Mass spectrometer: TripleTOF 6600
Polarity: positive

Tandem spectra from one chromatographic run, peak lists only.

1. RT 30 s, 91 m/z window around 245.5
# M/Z  I(rel)
223.0598  100
281.0463  76
223.0754  57
279.1593  49
281.0655  45
149.0211  44
207.0282  42
225.0568  34
205.0828  31
282.0479  28
207.0432  26
224.0602  23
217.1035  22
283.0451  21

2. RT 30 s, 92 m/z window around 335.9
# M/Z  I(rel)
281.0467  100
297.0773  49
281.0664  49
282.0506  37
299.0672  36
355.0690  30
297.0978  24
283.0456  24
298.0785  21
371.0990  20
356.0708  9
300.0623  6
357.0615  6
372.0936  5

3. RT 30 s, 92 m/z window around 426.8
# M/Z  I(rel)
341.0109  100
429.0803  95
445.1151  90
430.8815  86
208.9467  50
430.0895  50
432.8776  43
434.8756  40
320.9110  39
318.9143  39
446.1150  37
210.9461  33
342.0167  31
431.0778  31

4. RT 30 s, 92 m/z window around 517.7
# M/Z  I(rel)
517.3637  100
561.3906  79
281.0449  62
474.3416  57
563.3760  51
415.0344  49
518.3655  42
505.3250  41
281.0662  40
503.1006  36
475.3354  29
505.3533  27
282.0476  26
326.9604  25

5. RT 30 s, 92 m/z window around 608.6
# M/Z  I(rel)
605.4160  100
621.4105  88
649.4374  66
605.2447  36
606.4206  36
226.9486  34
216.9191  32
577.3652  31
622.4144  30
591.3632  28
607.2596  27
619.3975  27
642.4850  22
650.4390  21

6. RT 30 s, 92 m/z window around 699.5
# M/Z  I(rel)
679.4537  100
737.4951  91
226.9492  87
216.9183  64
738.4964  40
680.4577  36
677.4329  32
693.4673  30
707.4506  28
663.4302  25
721.4625  23
735.4730  19
158.9600  19
352.8918  18

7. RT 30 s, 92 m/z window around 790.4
# M/Z  I(rel)
226.9476  100
795.5353  99
216.9198  60
796.5421  42
158.9611  30
420.8845  25
352.8925  21
793.5217  20
779.5034  20
765.4946  19
172.0170  19
410.8506  19
430.9072  17
362.9233  15

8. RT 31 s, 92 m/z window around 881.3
# M/Z  I(rel)
226.9463  100
853.5795  64
911.6190  55
216.9200  44
912.6252  34
158.9604  32
854.5827  30
895.5952  26
172.0174  24
128.9498  15
264.9237  14
881.5641  13
913.6201  12
362.9191  12

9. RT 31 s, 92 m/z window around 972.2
# M/Z  I(rel)
226.9475  100
969.6607  52
216.9193  27
158.9593  27
172.0177  19
967.6425  19
970.6614  19
128.9493  16
604.8535  16
971.6741  14
502.8923  12
1083.7513  12
242.9211  12
654.8332  11

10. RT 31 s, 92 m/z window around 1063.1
# M/Z  I(rel)
226.9473  100
158.9599  36
216.9205  23
128.9537  18
242.9202  16
1029.7129  13
1085.7479  13
797.7615  13
172.0175  12
959.7989  12
1027.6925  12
241.9590  11
1028.7003  11
844.7902  11

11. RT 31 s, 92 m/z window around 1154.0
# M/Z  I(rel)
226.9471  100
158.9600  34
216.9189  19
128.9489  16
734.7387  13
241.9585  12
242.9205  12
901.6485  12
706.7502  11
912.7800  11
657.7772  11
786.7354  11
936.7349  10
1158.5352  10

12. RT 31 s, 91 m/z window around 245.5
# M/Z  I(rel)
223.0643  100
283.2637  78
279.1576  64
281.0477  56
282.2760  55
149.0196  44
207.0309  39
217.1035  38
205.0840  35
223.9867  34
182.9597  28
282.0490  20
224.0652  19
255.2305  14

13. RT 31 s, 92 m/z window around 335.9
# M/Z  I(rel)
281.0487  100
297.0791  66
350.2637  40
282.0480  29
299.0714  27
355.0651  26
371.0970  19
305.2422  19
283.0452  18
323.2516  18
338.3386  17
298.0801  17
301.1382  16
356.2955  14

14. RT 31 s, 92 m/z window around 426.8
# M/Z  I(rel)
450.3161  100
473.3443  78
429.3131  71
406.3242  56
385.2840  46
425.2103  30
387.3271  29
389.2470  23
447.2908  22
445.1230  20
226.9517  20
338.3382  19
429.0839  19
443.3921  16

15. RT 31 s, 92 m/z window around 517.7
# M/Z  I(rel)
561.3931  100
517.3655  98
505.3290  37
563.3724  27
281.0466  23
518.3728  22
562.3906  22
487.3555  18
514.2981  17
474.3491  16
506.3302  15
531.3834  14
475.2824  13
489.3253  13

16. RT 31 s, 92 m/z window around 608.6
# M/Z  I(rel)
607.2578  100
605.2393  51
607.2850  46
608.2582  36
609.2699  33
605.4111  26
608.2833  24
621.4041  24
569.1873  22
226.9518  16
605.4359  16
610.2681  15
649.4404  15
611.2733  14

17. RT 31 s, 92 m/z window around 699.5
# M/Z  I(rel)
679.4578  100
493.8413  55
226.9494  52
737.4847  49
738.4911  44
677.4377  39
698.1830  38
464.8767  37
158.9647  36
697.1796  36
735.5046  34
680.4565  34
491.7465  31
557.0552  31

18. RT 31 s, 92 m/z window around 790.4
# M/Z  I(rel)
795.5345  100
796.5486  83
226.9470  58
793.4810  57
827.3708  56
809.4957  50
795.4946  49
602.9117  46
599.0881  44
1044.6378  43
529.9481  43
751.4988  42
566.7924  38
216.9195  38

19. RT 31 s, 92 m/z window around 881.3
# M/Z  I(rel)
853.5728  100
895.6097  80
911.6143  76
854.5775  73
558.7901  69
686.7646  61
912.6536  55
909.5951  55
699.0549  53
343.2156  53
226.9459  52
921.9906  51
158.9616  48
420.8841  48

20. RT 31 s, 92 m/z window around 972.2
# M/Z  I(rel)
226.9488  100
226.9639  93
216.9224  91
664.7246  84
128.9505  81
969.6897  73
618.7877  70
672.8420  70
841.6465  68
838.6546  68
1015.7359  67
977.5876  66
953.9015  65
607.7728  63

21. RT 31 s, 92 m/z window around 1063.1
# M/Z  I(rel)
226.9466  100
216.9198  57
788.6581  55
730.7184  45
543.8112  39
914.5839  38
721.9413  38
774.8605  37
158.9599  37
836.6152  36
1029.6923  36
1027.6788  36
633.7346  35
618.7073  35

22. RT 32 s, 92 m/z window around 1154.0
# M/Z  I(rel)
226.9494  100
682.8177  63
591.7770  51
1137.6005  51
609.9529  46
158.9597  44
790.8090  38
983.9218  38
128.9494  37
953.5740  37
890.8972  36
1135.7870  35
982.5852  35
537.9832  35

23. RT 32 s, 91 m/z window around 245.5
# M/Z  I(rel)
283.2618  100
223.0606  57
149.0203  53
279.1552  44
205.0841  43
217.1046  41
223.9872  40
182.9577  37
282.2772  30
281.0468  28
207.0305  25
279.1716  22
255.2311  17
267.2647  17

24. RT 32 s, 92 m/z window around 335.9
# M/Z  I(rel)
281.0486  100
297.0816  82
350.2664  48
305.2433  44
356.2955  33
338.3406  30
301.1381  28
299.0701  26
355.0686  24
282.0481  22
298.0792  22
371.0989  21
315.1559  18
310.3090  14

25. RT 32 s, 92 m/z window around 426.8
# M/Z  I(rel)
450.3176  100
429.3152  61
473.3393  44
406.3241  39
443.3929  34
387.3268  32
425.2100  29
385.2876  26
338.3374  25
451.3190  21
428.3301  19
466.2889  12
430.3169  12
407.3286  11

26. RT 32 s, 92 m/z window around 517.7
# M/Z  I(rel)
517.3676  100
561.3914  48
487.3793  39
474.3453  26
496.4214  26
327.1999  24
556.4357  21
503.1453  20
562.4025  20
512.4086  18
488.3755  17
492.1315  16
226.9493  15
413.8060  15

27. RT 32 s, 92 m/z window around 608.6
# M/Z  I(rel)
607.2606  100
609.2744  44
608.2654  34
569.1937  17
610.2762  16
605.2463  11
605.4212  7
226.9492  4
623.2642  4
625.2715  4
621.4072  3
619.3031  3
570.2088  3
647.2499  3

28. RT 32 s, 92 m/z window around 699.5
# M/Z  I(rel)
737.4989  100
226.9470  100
679.4620  98
216.9176  71
226.9615  61
710.6226  49
693.4608  47
711.4070  47
693.3586  46
697.1757  44
735.4990  39
676.1974  38
707.4156  38
668.1358  38

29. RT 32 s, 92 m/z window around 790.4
# M/Z  I(rel)
226.9482  100
795.5327  59
796.5421  32
782.5199  30
825.5526  30
216.9207  20
781.5143  19
623.0339  18
717.5594  17
598.6207  17
751.4766  17
498.8374  16
777.5201  16
853.5704  15

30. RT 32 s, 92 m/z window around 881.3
# M/Z  I(rel)
226.9485  100
911.6064  61
895.5819  60
853.5836  58
216.9208  45
922.0040  32
596.7489  28
562.7194  28
566.7274  27
927.4909  26
577.7270  26
753.9124  26
721.6639  26
628.8735  25

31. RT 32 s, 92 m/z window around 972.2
# M/Z  I(rel)
226.9480  100
158.9605  33
216.9161  24
969.6616  24
663.0721  15
685.5845  15
362.9270  14
911.6215  14
735.6409  13
690.6769  13
680.5527  13
737.5282  12
693.6569  12
864.8015  12

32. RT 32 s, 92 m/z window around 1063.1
# M/Z  I(rel)
226.9506  100
158.9606  36
1027.7029  21
1028.7158  20
216.9225  18
691.6052  14
585.6932  12
812.9672  12
926.6801  11
829.4504  11
662.5685  11
867.6959  11
746.6385  11
642.7090  10

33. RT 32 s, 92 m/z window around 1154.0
# M/Z  I(rel)
226.9480  100
158.9603  32
216.9184  20
420.8808  15
828.9974  12
242.9266  11
777.5659  10
946.5884  9
794.4782  9
930.8473  9
810.6424  8
808.3876  8
781.5014  8
767.6332  8

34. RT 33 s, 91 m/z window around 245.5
# M/Z  I(rel)
269.9568  100
271.9539  86
283.2606  56
279.1566  29
223.9865  27
182.9586  26
217.1050  19
273.9535  18
205.0837  18
149.0206  18
223.0615  16
267.2642  15
282.2752  13
221.0280  13

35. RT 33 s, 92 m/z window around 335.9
# M/Z  I(rel)
281.0485  100
297.0795  67
355.0677  36
282.0485  29
299.0684  27
371.0968  27
305.2407  24
301.1364  24
298.0781  21
356.2933  20
350.2643  19
283.0456  17
338.3365  16
310.3069  12

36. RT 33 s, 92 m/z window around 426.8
# M/Z  I(rel)
450.3176  100
429.3138  61
406.3250  51
473.3382  45
451.3145  32
226.9509  32
425.2108  29
385.2874  26
338.3365  19
443.3941  19
466.2902  16
443.2925  15
430.8863  15
407.3290  14

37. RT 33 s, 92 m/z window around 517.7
# M/Z  I(rel)
453.7761  100
517.3627  87
520.1371  63
487.3381  55
474.3481  37
517.3864  35
451.7890  34
413.8000  34
281.0458  32
561.3931  32
498.2385  29
449.7826  29
454.7816  29
408.7841  29

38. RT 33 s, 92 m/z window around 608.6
# M/Z  I(rel)
607.2592  100
609.2758  60
608.2630  32
610.2881  20
569.1895  15
355.0646  6
623.2990  6
623.2539  6
605.2334  6
605.2570  5
489.1654  5
635.3151  5
575.2706  5
226.9488  5

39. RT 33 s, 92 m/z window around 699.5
# M/Z  I(rel)
693.4553  100
663.4532  88
429.0858  87
341.0163  77
598.1909  70
288.9282  67
226.9547  63
570.7677  63
504.8975  62
646.3038  60
563.3701  56
703.2283  56
687.2244  55
425.8915  54

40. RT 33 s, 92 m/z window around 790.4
# M/Z  I(rel)
568.0499  100
825.5403  86
226.9480  86
672.2291  70
665.6729  70
830.7963  69
631.7415  68
617.7393  67
683.0888  63
648.9825  61
409.1509  61
615.6906  59
795.5227  59
664.0469  58

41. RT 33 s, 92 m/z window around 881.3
# M/Z  I(rel)
921.9899  100
911.6522  89
911.6066  85
1120.8458  79
226.9442  74
728.0077  70
362.9244  60
637.1855  53
602.7041  52
535.8446  49
430.9031  49
519.8190  48
483.8929  47
610.8755  47

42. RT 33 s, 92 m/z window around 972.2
# M/Z  I(rel)
731.7468  100
979.5467  64
355.0654  62
341.0138  53
660.9184  53
957.7864  51
685.7838  43
669.7518  43
658.8386  42
128.9504  42
592.7607  40
542.8143  38
516.8262  37
399.9622  33

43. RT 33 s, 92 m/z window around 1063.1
# M/Z  I(rel)
701.6445  100
226.9474  85
723.7605  68
128.9518  67
718.7371  47
655.7709  45
1028.6920  44
1175.6619  43
582.7271  43
345.2327  42
420.8908  41
1065.3114  41
718.6216  40
1027.7058  40

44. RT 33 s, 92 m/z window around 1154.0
# M/Z  I(rel)
128.9500  100
226.9476  82
656.7765  77
1028.8756  73
1131.4993  63
1101.5187  63
1063.6252  62
1032.8525  61
129.0000  56
857.6904  55
837.8262  55
764.8001  52
734.7530  51
1147.7441  51

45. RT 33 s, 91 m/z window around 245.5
# M/Z  I(rel)
215.1247  100
255.1521  87
213.0957  85
222.0042  80
235.0488  77
216.0115  56
206.0302  49
267.1102  45
267.9518  43
156.0742  40
269.9457  37
245.9687  29
200.0386  28
208.9972  28

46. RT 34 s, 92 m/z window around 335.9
# M/Z  I(rel)
297.0711  100
326.2253  86
299.0721  69
317.0766  59
333.0598  44
315.0942  42
281.0981  36
155.0779  34
335.0541  31
331.0660  25
301.0732  25
327.1036  21
319.0721  18
200.0378  18

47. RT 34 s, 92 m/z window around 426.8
# M/Z  I(rel)
155.0791  100
157.0745  40
119.1027  40
250.1027  24
345.1294  20
347.1266  20
122.0785  15
252.1014  14
365.0627  11
367.0598  9
387.0430  8
389.0442  8
315.0920  7
200.0392  6

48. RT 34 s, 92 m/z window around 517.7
# M/Z  I(rel)
155.0767  100
122.0785  67
470.0479  53
119.1014  39
478.8461  38
474.8526  33
157.0736  29
449.7850  27
445.7920  25
389.0482  24
390.9714  22
441.8007  21
269.9474  20
517.3661  18

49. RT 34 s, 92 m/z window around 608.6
# M/Z  I(rel)
155.0773  100
559.8943  96
500.8448  62
119.1005  49
560.8945  43
157.0750  28
507.9093  26
607.2657  26
501.8423  25
513.8900  23
454.8449  21
558.9307  19
389.0393  16
528.9302  16

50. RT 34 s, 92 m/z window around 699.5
# M/Z  I(rel)
155.0782  100
119.1024  39
157.0744  31
250.1026  15
442.1495  13
345.1262  12
440.1502  11
405.0844  10
347.1249  9
252.1003  8
403.0834  8
444.1436  5
308.0581  4
310.0578  4

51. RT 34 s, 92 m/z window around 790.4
# M/Z  I(rel)
155.0783  100
442.1501  34
157.0748  31
119.1017  29
440.1524  26
405.0836  20
250.1022  18
345.1293  17
444.1466  17
537.1743  17
347.1242  16
403.0843  16
535.1760  12
407.0797  11

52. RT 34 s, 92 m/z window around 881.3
# M/Z  I(rel)
155.0787  100
442.1497  54
537.1730  47
440.1518  37
119.1017  32
157.0748  29
539.1703  28
535.1775  26
444.1460  24
500.1071  24
405.0831  23
347.1234  22
345.1273  21
250.1029  20

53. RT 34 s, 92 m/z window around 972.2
# M/Z  I(rel)
155.0781  100
442.1503  67
537.1750  53
440.1519  52
119.1017  38
535.1784  35
539.1707  31
157.0744  31
500.1065  30
444.1465  30
632.1963  29
345.1274  27
405.0826  27
347.1243  26

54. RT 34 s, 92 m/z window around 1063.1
# M/Z  I(rel)
155.0781  100
537.1740  90
632.1985  73
442.1490  69
440.1507  65
535.1777  60
500.1076  48
595.1322  45
119.1019  44
630.2029  41
634.1956  38
539.1708  36
597.1292  35
498.1102  30

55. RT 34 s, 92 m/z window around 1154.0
# M/Z  I(rel)
155.0783  100
442.1487  61
119.1017  55
595.1321  54
537.1747  51
500.1064  50
539.1683  50
597.1262  45
444.1453  41
535.1752  37
440.1506  36
157.0739  36
347.1249  30
498.1088  29

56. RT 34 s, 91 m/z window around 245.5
# M/Z  I(rel)
215.1232  100
155.0788  62
213.0934  47
156.0741  30
157.0745  27
255.1516  22
119.1009  17
217.0693  9
216.1244  8
250.1019  7
206.0324  5
214.1001  5
267.1136  5
122.0774  5

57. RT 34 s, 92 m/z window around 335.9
# M/Z  I(rel)
155.0775  100
326.2264  51
119.1016  32
157.0760  28
250.1025  25
252.0988  13
317.0746  12
281.1020  8
347.1237  7
345.1252  7
297.0753  7
327.2310  5
299.0744  5
156.0743  4

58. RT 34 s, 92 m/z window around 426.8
# M/Z  I(rel)
155.0779  100
119.1028  58
157.0738  33
250.1028  20
252.0990  12
347.1233  7
345.1231  5
345.1418  4
349.1199  3
156.0749  3

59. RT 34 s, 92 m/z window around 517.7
# M/Z  I(rel)
155.0774  100
347.1272  30
157.0746  29
119.1029  27
345.1265  26
440.1513  21
442.1481  20
250.1015  18
444.1481  13
349.1187  9
442.1688  9
345.1464  7
252.0993  6
252.1132  4

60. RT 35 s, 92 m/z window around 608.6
# M/Z  I(rel)
155.0770  100
119.1021  29
157.0748  26
250.1014  20
345.1278  17
347.1194  15
442.1486  12
252.0983  8
347.1425  6
440.1468  5
349.1213  4
444.1472  4
559.8961  4
156.0777  3

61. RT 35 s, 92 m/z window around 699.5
# M/Z  I(rel)
155.0759  100
345.1285  36
157.0741  34
155.0913  32
347.1220  31
252.1023  30
440.1510  29
442.1529  28
444.1438  26
119.0988  22
442.1797  21
250.1011  18
156.0861  15
349.1255  12

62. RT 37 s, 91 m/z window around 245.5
# M/Z  I(rel)
155.0779  100
157.0734  30
250.1033  21
247.0109  21
119.1005  18
252.0966  17
262.1494  17
255.1491  12
216.1324  9
223.0631  8
217.1047  6
213.0910  6
254.0954  5
215.1176  5

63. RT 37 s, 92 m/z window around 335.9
# M/Z  I(rel)
155.0781  100
308.0846  51
119.1028  46
157.0751  34
250.1012  19
252.1035  19
347.1232  14
345.1239  9
376.2153  7
250.1194  7
309.0878  6
297.0791  5
347.1905  4
254.0972  4

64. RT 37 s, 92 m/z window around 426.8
# M/Z  I(rel)
155.0773  100
119.1013  49
155.0896  48
157.0737  48
345.1264  32
119.1114  32
250.1032  22
347.1245  21
252.0990  15
250.1187  14
349.1214  10
442.1483  8
347.1459  8
440.1502  6

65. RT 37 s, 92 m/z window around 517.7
# M/Z  I(rel)
155.0791  100
157.0768  30
119.1012  24
250.1018  19
119.1116  16
345.1266  15
347.1225  15
440.1496  10
442.1484  10
252.1015  8
349.1201  5
347.1410  5
444.1421  4
442.1785  3

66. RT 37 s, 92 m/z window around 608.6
# M/Z  I(rel)
155.0784  100
345.1303  29
347.1254  25
442.1464  23
119.1012  22
250.1046  20
157.0736  19
440.1505  15
444.1429  12
442.1717  12
440.1724  11
119.1122  9
157.0869  9
252.0966  9

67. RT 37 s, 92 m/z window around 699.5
# M/Z  I(rel)
155.0773  100
442.1533  89
119.1024  50
155.0897  48
440.1505  48
157.0745  46
250.1050  42
345.1272  39
537.1734  34
347.1236  29
444.1447  26
440.1764  24
252.1034  23
539.1678  20

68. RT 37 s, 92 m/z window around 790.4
# M/Z  I(rel)
155.0783  100
442.1487  82
440.1524  67
537.1730  63
347.1237  37
345.1273  37
444.1451  37
539.1696  36
535.1786  35
157.0750  30
250.1042  27
119.1019  25
252.1000  19
349.1197  10

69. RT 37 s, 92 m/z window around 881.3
# M/Z  I(rel)
537.1742  100
155.0781  93
442.1510  92
440.1530  66
539.1720  59
535.1764  57
444.1458  43
347.1254  36
345.1271  35
632.1999  31
157.0744  27
634.1963  26
119.1019  24
250.1033  24

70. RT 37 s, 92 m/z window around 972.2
# M/Z  I(rel)
537.1740  100
442.1497  85
155.0784  79
632.1968  64
440.1512  63
535.1778  61
539.1718  59
634.1952  48
444.1465  37
347.1258  34
345.1279  33
630.2016  30
119.1018  24
250.1029  22

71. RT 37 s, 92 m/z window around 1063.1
# M/Z  I(rel)
537.1743  100
632.2001  79
442.1476  77
535.1768  73
440.1516  69
155.0779  61
630.1999  47
539.1703  43
634.1948  41
345.1256  29
444.1439  26
727.2214  23
347.1236  23
119.1015  19

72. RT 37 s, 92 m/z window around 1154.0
# M/Z  I(rel)
442.1492  100
155.0780  97
537.1739  78
539.1698  73
444.1446  68
440.1525  62
535.1758  54
119.1016  50
347.1236  44
632.1964  41
157.0747  40
630.2007  39
634.1940  36
345.1259  30

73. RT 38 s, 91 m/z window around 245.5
# M/Z  I(rel)
155.0787  100
119.1021  35
157.0756  28
247.0135  7
250.1031  7
252.1018  5
156.0778  4

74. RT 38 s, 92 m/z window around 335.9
# M/Z  I(rel)
155.0788  100
308.0868  37
119.1021  31
250.1040  31
157.0759  29
252.1002  20
347.1237  10
345.1277  10
156.0793  4
309.0896  4
254.0964  3
349.1223  3
214.1258  3

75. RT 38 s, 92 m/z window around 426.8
# M/Z  I(rel)
155.0790  100
119.1023  44
157.0753  29
345.1278  24
250.1040  23
347.1248  23
252.1007  15
349.1231  7
442.1480  5
440.1516  4
156.0793  4
444.1456  3

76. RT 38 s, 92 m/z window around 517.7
# M/Z  I(rel)
155.0787  100
119.1023  40
157.0750  28
345.1289  21
347.1256  21
250.1027  16
442.1489  14
252.1004  12
440.1535  10
349.1211  6
444.1475  6
156.0794  4

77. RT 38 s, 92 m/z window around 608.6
# M/Z  I(rel)
155.0787  100
442.1518  35
119.1022  32
157.0750  28
440.1548  27
347.1252  25
345.1284  25
250.1025  20
444.1469  17
252.1002  13
349.1210  7
156.0776  4
537.1748  3
446.1430  3

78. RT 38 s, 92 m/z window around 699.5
# M/Z  I(rel)
155.0786  100
442.1497  49
440.1516  36
119.1019  29
157.0752  29
345.1276  27
347.1250  26
250.1032  24
444.1467  22
537.1737  19
252.1000  15
539.1709  12
535.1778  12
349.1210  9

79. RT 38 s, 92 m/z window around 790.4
# M/Z  I(rel)
155.0785  100
442.1506  62
440.1530  45
537.1744  37
345.1279  32
347.1242  31
157.0751  29
444.1470  29
119.1019  26
250.1029  24
539.1722  22
535.1780  20
252.1003  15
349.1219  10

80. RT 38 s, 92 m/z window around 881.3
# M/Z  I(rel)
155.0786  100
442.1512  97
537.1747  73
440.1525  70
539.1715  45
444.1468  44
535.1771  43
347.1246  39
345.1275  36
157.0751  30
250.1035  28
119.1020  26
632.2001  21
634.1969  17

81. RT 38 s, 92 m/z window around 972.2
# M/Z  I(rel)
155.0788  100
442.1504  96
537.1748  92
440.1524  75
535.1780  56
539.1714  55
632.1992  44
444.1467  42
345.1278  37
634.1961  37
347.1237  36
157.0752  29
119.1021  27
250.1032  27

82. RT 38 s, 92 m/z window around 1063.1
# M/Z  I(rel)
537.1746  100
155.0781  90
442.1503  90
440.1532  85
535.1779  73
632.2003  64
539.1698  38
345.1295  36
630.2022  35
634.1968  35
444.1468  31
347.1246  30
119.1020  30
157.0748  26

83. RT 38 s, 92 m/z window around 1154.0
# M/Z  I(rel)
155.0783  100
442.1486  89
537.1741  70
539.1705  62
440.1524  59
444.1457  56
535.1750  49
347.1234  41
119.1018  40
157.0751  36
632.2006  36
630.1993  31
345.1270  31
634.1962  28

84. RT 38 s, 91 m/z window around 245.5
# M/Z  I(rel)
247.0147  100
155.0779  93
119.1016  57
157.0751  32
250.1030  9
252.1019  5
156.0804  4
248.0134  4
255.1517  2
120.1036  2

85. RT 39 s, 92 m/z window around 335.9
# M/Z  I(rel)
308.0870  100
309.0905  10
155.0779  7
119.1018  3
157.0750  2

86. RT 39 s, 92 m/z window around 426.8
# M/Z  I(rel)
155.0784  100
119.1022  43
345.1279  32
157.0753  31
347.1259  31
250.1027  19
252.0992  12
349.1221  10
442.1507  9
450.2155  9
406.1815  6
440.1515  6
447.2520  6
385.1557  5

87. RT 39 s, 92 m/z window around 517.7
# M/Z  I(rel)
155.0786  100
119.1020  44
157.0749  31
442.1519  28
347.1259  20
440.1535  20
345.1281  19
250.1038  18
444.1481  13
252.0996  11
507.2485  5
501.3113  5
517.3045  5
349.1214  5

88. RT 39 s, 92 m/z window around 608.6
# M/Z  I(rel)
155.0788  100
119.1022  33
157.0748  31
345.1271  23
347.1236  20
442.1483  20
250.1032  20
440.1519  16
252.0988  12
444.1451  10
349.1219  7
308.0860  7
156.0786  4

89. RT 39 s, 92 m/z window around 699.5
# M/Z  I(rel)
155.0790  100
442.1513  44
440.1533  33
157.0752  30
119.1022  29
345.1276  26
347.1240  25
250.1034  22
444.1476  20
252.1001  14
537.1736  12
349.1215  8
539.1722  7
535.1751  6

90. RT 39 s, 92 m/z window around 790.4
# M/Z  I(rel)
155.0783  100
442.1489  41
119.1020  30
440.1519  30
157.0748  29
345.1266  24
347.1236  24
250.1034  21
444.1453  19
537.1736  19
252.0999  13
539.1722  12
535.1739  11
349.1216  8

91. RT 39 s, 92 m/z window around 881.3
# M/Z  I(rel)
155.0783  100
442.1498  56
537.1743  43
440.1533  42
345.1270  29
157.0745  29
539.1715  28
119.1019  27
347.1243  27
444.1465  26
535.1798  25
250.1031  23
632.1993  15
252.0998  14
